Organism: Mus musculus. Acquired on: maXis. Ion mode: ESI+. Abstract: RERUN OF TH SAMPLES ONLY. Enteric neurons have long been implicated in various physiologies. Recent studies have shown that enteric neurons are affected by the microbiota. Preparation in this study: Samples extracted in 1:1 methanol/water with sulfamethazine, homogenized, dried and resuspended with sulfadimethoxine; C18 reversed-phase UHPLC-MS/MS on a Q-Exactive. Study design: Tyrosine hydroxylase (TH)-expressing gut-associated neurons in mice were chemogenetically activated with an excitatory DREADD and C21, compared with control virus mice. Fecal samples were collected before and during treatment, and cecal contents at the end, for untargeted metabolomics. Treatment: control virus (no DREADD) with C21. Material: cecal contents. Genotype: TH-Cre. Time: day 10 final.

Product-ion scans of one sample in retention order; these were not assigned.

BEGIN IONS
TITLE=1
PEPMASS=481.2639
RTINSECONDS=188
481.263 100
410.963 5
397.157 4
395.230 5
276.101 5
249.121 5
231.104 6
230.117 4
219.075 4
215.142 4
201.123 5
197.127 8
187.144 4
187.107 4
173.128 10
171.146 4
166.126 4
160.115 4
156.078 5
137.025 4
136.076 5
130.089 4
129.102 12
120.081 6
86.096 10
84.081 8
END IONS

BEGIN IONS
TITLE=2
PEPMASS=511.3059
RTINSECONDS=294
511.303 100
END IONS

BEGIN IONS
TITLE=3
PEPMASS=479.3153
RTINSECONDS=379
479.312 100
END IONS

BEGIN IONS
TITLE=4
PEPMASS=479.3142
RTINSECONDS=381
479.314 100
477.330 4
234.934 4
END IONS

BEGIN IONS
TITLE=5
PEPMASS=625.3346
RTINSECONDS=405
625.334 4
623.031 27
622.029 100
558.017 4
540.006 11
477.988 4
475.995 4
393.972 3
END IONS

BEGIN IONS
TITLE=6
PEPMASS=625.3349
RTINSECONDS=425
623.033 27
622.029 100
558.017 4
540.005 12
477.989 5
475.995 3
455.986 3
393.972 3
END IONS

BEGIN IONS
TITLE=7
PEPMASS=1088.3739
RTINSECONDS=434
645.013 19
644.010 100
485.358 4
469.357 4
468.355 21
467.349 59
END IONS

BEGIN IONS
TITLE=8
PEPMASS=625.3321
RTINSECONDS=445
625.331 8
623.032 25
622.029 100
558.018 4
540.007 12
477.989 5
END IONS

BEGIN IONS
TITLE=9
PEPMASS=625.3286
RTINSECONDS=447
625.334 5
623.032 24
622.029 100
558.020 4
540.007 11
477.988 5
END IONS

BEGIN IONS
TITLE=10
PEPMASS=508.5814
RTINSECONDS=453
508.581 100
467.354 8
END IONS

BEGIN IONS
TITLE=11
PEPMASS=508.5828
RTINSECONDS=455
508.582 100
507.336 4
507.257 4
END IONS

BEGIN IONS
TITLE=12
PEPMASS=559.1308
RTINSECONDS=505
559.131 100
301.213 3
END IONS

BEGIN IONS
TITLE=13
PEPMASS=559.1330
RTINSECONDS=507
559.423 7
559.130 100
END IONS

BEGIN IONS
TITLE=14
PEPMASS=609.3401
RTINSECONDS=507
609.339 100
607.318 3
163.072 1
90.976 1
END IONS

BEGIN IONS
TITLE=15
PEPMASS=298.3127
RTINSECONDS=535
298.311 100
256.301 8
184.892 6
74.059 5
END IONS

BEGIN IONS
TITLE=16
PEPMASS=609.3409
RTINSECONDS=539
609.341 100
607.324 3
371.104 3
359.024 4
357.063 1
356.070 3
355.071 12
341.012 1
303.019 2
299.064 2
286.010 1
285.011 5
281.055 1
266.995 1
225.041 2
223.064 4
184.888 1
167.052 1
END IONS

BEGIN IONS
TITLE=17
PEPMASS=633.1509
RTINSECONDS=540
633.150 100
361.018 1
360.033 1
358.071 1
357.067 4
356.071 1
355.064 1
299.061 1
287.006 1
227.045 1
END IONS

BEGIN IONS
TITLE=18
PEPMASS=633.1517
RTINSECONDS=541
633.150 100
358.070 1
357.070 3
355.071 1
299.058 1
288.017 1
285.009 2
242.854 1
223.067 3
184.888 3
82.945 2
80.948 2
END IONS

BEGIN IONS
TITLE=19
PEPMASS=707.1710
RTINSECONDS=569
707.170 100
357.068 4
299.061 4
284.813 4
END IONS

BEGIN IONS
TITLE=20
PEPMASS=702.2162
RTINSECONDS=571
699.460 9
445.112 9
431.082 9
430.088 16
429.085 15
372.095 11
371.101 31
360.029 18
359.028 48
357.068 25
356.071 25
355.069 100
344.776 9
343.767 9
342.017 8
341.018 20
299.060 31
297.086 10
285.007 25
282.053 12
281.051 27
267.001 19
225.044 15
223.064 24
184.888 8
167.057 8
END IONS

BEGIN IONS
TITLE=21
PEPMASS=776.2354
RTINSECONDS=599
446.121 8
445.120 6
431.087 7
430.088 15
429.094 19
373.093 6
372.100 12
371.101 62
361.027 13
360.030 15
359.025 47
357.068 31
356.069 43
355.070 100
343.023 6
341.019 6
301.063 9
300.061 13
299.062 44
298.084 7
297.078 9
287.008 8
286.011 10
285.009 19
282.058 13
281.051 20
266.998 9
226.043 5
225.047 14
224.062 15
223.063 47
207.029 6
198.860 5
167.055 6
149.043 9
82.944 6
END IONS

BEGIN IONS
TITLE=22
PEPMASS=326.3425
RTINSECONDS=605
326.341 100
284.328 6
267.122 4
263.890 4
256.893 4
253.905 4
251.913 8
243.881 7
240.874 5
238.879 11
236.886 3
235.895 5
233.897 8
232.863 4
230.868 6
229.895 3
228.896 4
222.863 4
220.869 6
217.887 9
215.889 15
185.155 4
123.080 4
116.971 10
115.963 4
95.085 4
END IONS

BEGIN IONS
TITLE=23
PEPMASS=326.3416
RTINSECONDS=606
326.342 100
261.894 8
258.883 5
245.881 8
243.885 8
238.880 4
235.898 5
233.900 11
232.857 5
225.892 4
220.870 5
217.883 4
215.889 10
210.885 7
192.872 6
118.969 4
116.973 7
115.964 5
74.060 3
END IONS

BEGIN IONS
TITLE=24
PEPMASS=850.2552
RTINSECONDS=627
446.123 4
445.117 13
431.088 7
430.087 10
429.086 21
373.096 8
372.103 11
371.101 46
361.029 10
360.030 7
359.027 29
357.068 15
356.072 37
355.071 100
343.011 6
342.014 3
341.018 14
301.057 4
300.064 8
299.062 28
297.081 8
285.010 16
281.053 13
266.992 4
239.095 7
225.041 9
223.063 22
221.087 4
207.032 5
167.054 6
82.942 3
END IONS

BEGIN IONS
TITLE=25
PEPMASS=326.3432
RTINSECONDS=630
326.342 100
284.335 7
263.888 4
261.896 10
258.882 3
253.908 5
253.109 3
251.908 15
245.882 10
243.883 20
238.879 9
237.106 4
235.897 10
234.903 4
233.901 22
230.862 8
228.896 7
222.867 4
220.870 8
217.884 7
215.888 19
210.883 7
202.868 6
183.061 5
175.109 4
174.862 3
165.124 3
133.975 4
125.060 5
116.970 9
115.963 10
74.060 4
END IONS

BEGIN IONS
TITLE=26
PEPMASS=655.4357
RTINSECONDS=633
655.432 100
462.306 4
461.300 27
460.295 72
446.270 6
445.272 17
228.146 3
END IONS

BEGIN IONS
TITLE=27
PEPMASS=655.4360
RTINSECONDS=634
655.432 100
653.357 5
461.298 28
460.295 97
446.268 9
445.270 18
443.296 3
417.237 5
311.144 3
228.152 3
END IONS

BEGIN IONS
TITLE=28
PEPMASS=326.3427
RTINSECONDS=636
326.341 100
284.338 10
279.909 8
263.891 9
261.897 18
256.887 10
253.906 5
251.914 14
245.878 7
244.885 5
243.885 15
238.880 13
236.893 5
235.901 5
233.899 23
232.859 4
230.864 12
228.892 12
222.866 6
221.869 5
220.867 19
217.883 5
216.887 4
215.891 26
212.877 6
210.887 12
209.074 5
202.867 9
192.876 6
128.963 5
123.080 5
121.061 5
118.965 5
116.971 16
115.964 15
END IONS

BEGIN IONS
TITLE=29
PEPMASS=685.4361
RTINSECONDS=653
685.436 100
683.623 4
683.324 6
408.308 4
407.302 5
323.149 5
296.364 4
211.092 6
137.057 4
123.040 3
115.962 4
64.979 5
END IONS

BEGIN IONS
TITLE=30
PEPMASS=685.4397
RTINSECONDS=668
685.436 100
683.551 3
683.423 3
329.175 2
323.148 3
181.083 3
153.003 3
123.038 2
END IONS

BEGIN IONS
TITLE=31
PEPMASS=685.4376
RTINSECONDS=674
685.436 100
END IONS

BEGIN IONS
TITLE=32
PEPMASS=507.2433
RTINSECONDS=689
507.241 100
505.311 32
505.244 26
478.239 27
477.234 26
448.227 20
447.221 64
417.206 30
387.199 43
327.184 54
293.169 22
277.143 24
265.101 30
251.083 26
245.068 30
209.078 35
203.031 20
185.156 25
177.061 21
158.963 23
123.083 23
END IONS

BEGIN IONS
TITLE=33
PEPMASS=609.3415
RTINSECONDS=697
609.340 100
607.328 4
END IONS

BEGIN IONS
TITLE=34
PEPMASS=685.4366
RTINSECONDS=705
685.436 100
683.625 2
649.396 1
407.298 2
251.125 1
226.952 7
223.093 2
203.026 2
181.086 3
90.975 2
END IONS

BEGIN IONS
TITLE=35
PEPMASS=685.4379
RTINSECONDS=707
685.435 100
683.620 2
682.476 2
407.297 4
369.195 2
343.229 2
311.178 3
295.150 3
226.951 3
216.923 6
197.079 2
184.976 2
184.889 2
181.079 2
179.066 2
132.985 2
END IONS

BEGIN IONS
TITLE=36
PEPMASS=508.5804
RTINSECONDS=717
508.583 100
505.340 4
477.227 6
447.215 9
363.174 5
333.209 4
327.180 10
323.149 4
307.159 3
275.073 4
267.120 4
245.063 3
235.128 5
216.923 4
209.079 5
193.082 4
177.086 4
158.962 4
123.043 5
END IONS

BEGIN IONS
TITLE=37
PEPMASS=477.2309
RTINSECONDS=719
477.230 27
475.325 100
475.233 8
447.214 13
417.208 27
387.197 12
357.192 7
327.178 26
319.188 5
275.073 8
245.065 18
235.095 6
216.923 14
215.054 10
205.043 7
185.157 9
184.888 6
181.083 6
158.971 7
153.052 6
137.056 8
132.987 6
115.962 6
107.966 13
END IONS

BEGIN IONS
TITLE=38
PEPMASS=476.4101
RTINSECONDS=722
476.407 100
474.311 8
473.344 8
473.287 7
448.223 10
447.220 16
417.210 11
387.200 11
358.195 5
327.179 21
226.952 6
219.023 5
216.922 13
185.154 7
184.890 6
158.962 6
90.975 10
END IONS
